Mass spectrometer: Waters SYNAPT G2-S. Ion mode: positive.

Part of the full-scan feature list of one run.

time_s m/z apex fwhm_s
1156 836.242 4.4e2 10
1156 133.064 4.4e2 31
1157 226.011 4.6e2 10
1158 143.038 7.2e2 22
1158 516.544 4.8e2 12
1158 725.228 4.3e2 25
1159 126.022 9.4e2 59
1161 140.002 8.5e2 36
1169 159.008 4.9e2 46
1170 762.216 1.0e3 58
1172 402.409 5.4e2 4
1174 124.087 5.6e2 17
1174 708.135 4.6e2 5
1175 836.226 4.6e2 7
1176 258.278 4.7e2 7
1180 516.540 6.3e2 60
1180 422.472 4.7e2 5
1182 785.230 6.3e2 29
1185 781.152 9.3e2 6
1185 143.040 5.5e2 29
1186 226.010 4.6e2 16
1187 125.026 9.2e2 35
1187 802.247 6.4e2 14
1188 460.478 6.2e2 66
1190 278.953 4.3e2 31
1191 423.202 4.4e2 6
1192 801.245 1.3e3 40
1192 112.896 7.6e2 88
1192 429.087 4.9e2 15
1193 787.231 5.0e2 11
1195 240.987 1.7e3 88
1196 241.988 5.5e2 35
1197 836.234 7.3e2 25
1198 158.012 7.3e2 57
1199 802.238 4.7e2 13
1202 402.410 5.0e2 14
1202 522.593 4.4e2 15
1206 140.002 1.1e3 63
1206 762.228 4.6e2 6
1206 708.124 4.3e2 15
1207 706.122 5.8e2 7
1208 801.257 4.9e2 9
1209 786.232 6.2e2 13
1214 780.160 6.8e2 15
1228 256.964 1.2e3 134
1228 258.279 4.5e2 43
1229 835.249 4.7e2 11
1230 613.181 9.4e2 27
1230 614.176 4.5e2 5
1233 285.333 6.1e2 26
1236 269.303 6.3e2 40
1236 708.126 6.3e2 8
1237 528.509 4.4e2 23
1238 460.477 5.6e2 32
1238 785.230 5.2e2 41
1238 800.257 4.5e2 16
1240 786.234 6.3e2 4
1240 762.227 4.8e2 12
1240 171.149 4.7e2 25
1241 782.145 5.6e2 16
1245 707.120 5.3e2 11
1246 401.216 5.4e2 5
1247 613.186 6.8e2 13
1247 538.166 4.3e2 12
1250 802.251 5.7e2 6
1258 836.236 8.2e2 50
1259 613.181 8.4e2 47
1259 516.540 5.6e2 20
1259 787.226 4.8e2 10
1260 763.216 4.5e2 11
1262 785.236 4.5e2 28
1265 708.129 6.2e2 43
1267 801.244 1.3e3 69
1268 126.022 6.3e2 17
1270 125.026 5.1e2 9
1272 802.244 6.8e2 38
1273 780.149 1.3e3 92
1276 551.630 1.1e3 29
1276 133.063 4.8e2 20
1277 538.162 5.3e2 49
1278 528.513 6.2e2 4
1278 530.527 5.0e2 16
1280 125.025 5.6e2 8
1286 126.023 4.6e2 16
1290 780.146 1.0e3 17
1292 762.225 5.0e2 9
1293 687.202 1.5e3 11
1293 159.008 6.8e2 25
1293 785.229 6.0e2 26
1293 782.155 5.4e2 19
1300 688.205 4.8e2 16
1302 802.237 4.8e2 14
1304 836.236 7.7e2 29
1305 538.168 5.0e2 8
1308 126.022 6.0e2 19
1310 782.149 5.7e2 19
1310 530.532 5.1e2 10
1312 326.377 8.3e2 32
1314 530.526 4.8e2 37
1315 613.185 5.1e2 12
1315 357.068 4.4e2 7
1317 415.036 5.5e2 54
1317 763.214 4.3e2 11
1319 688.195 9.5e2 37
1324 801.257 5.6e2 8
1327 762.216 1.0e3 30
1331 688.191 6.3e2 8
1332 688.200 8.1e2 32
1332 528.512 4.9e2 41
1334 783.142 4.5e2 14
1337 143.030 7.9e2 51
1337 802.245 6.3e2 19
1340 570.595 6.7e2 17
1341 782.146 5.9e2 15
1344 762.226 5.3e2 5
1346 836.233 7.6e2 13
1346 801.257 4.3e2 8
1349 516.544 5.9e2 3
1352 688.193 6.0e2 7
1353 570.594 5.7e2 14
1362 802.242 6.1e2 21
1365 787.228 4.6e2 10
1367 356.069 4.5e2 35
1369 516.545 5.2e2 8
1369 389.396 4.8e2 40
1372 570.595 6.3e2 18
1374 143.030 5.9e2 20
1377 528.513 5.9e2 28
1377 194.154 5.3e2 8
1378 159.009 4.6e2 14
1380 762.216 8.5e2 41
1381 707.136 6.1e2 11
1388 528.511 5.7e2 16
1389 836.235 6.8e2 16
1390 171.149 5.1e2 13
1390 281.089 5.1e2 15
1390 530.528 4.9e2 24
1391 570.596 5.7e2 61
1392 762.216 8.5e2 46
1396 542.565 4.4e2 9
1398 836.243 5.2e2 9
1399 780.149 1.3e3 110
1399 782.143 5.6e2 19
1399 240.986 4.3e2 23
1404 133.063 5.1e2 12
1405 389.396 5.9e2 27
1405 538.162 5.8e2 14
1408 143.031 5.3e2 37
1410 614.180 4.4e2 17
1415 281.089 4.6e2 16
1417 800.257 7.4e2 11
1418 176.875 8.0e2 41
1418 182.190 5.8e2 8
1422 836.247 5.2e2 9
1424 516.540 6.3e2 63
1426 537.168 6.0e2 5
1427 285.332 5.8e2 7
1432 528.513 5.1e2 26
1443 423.198 5.9e2 54
1444 707.129 1.1e3 60
1446 688.205 5.1e2 10
1451 836.238 7.9e2 28
1451 785.230 5.4e2 12
1454 114.893 6.3e2 10
1454 488.509 5.2e2 13
1455 613.174 4.8e2 6
1456 802.252 5.5e2 4
1460 530.527 4.6e2 30
1473 802.247 5.3e2 8
1478 801.248 1.2e3 24
1479 688.204 6.1e2 10
1482 281.087 4.5e2 8
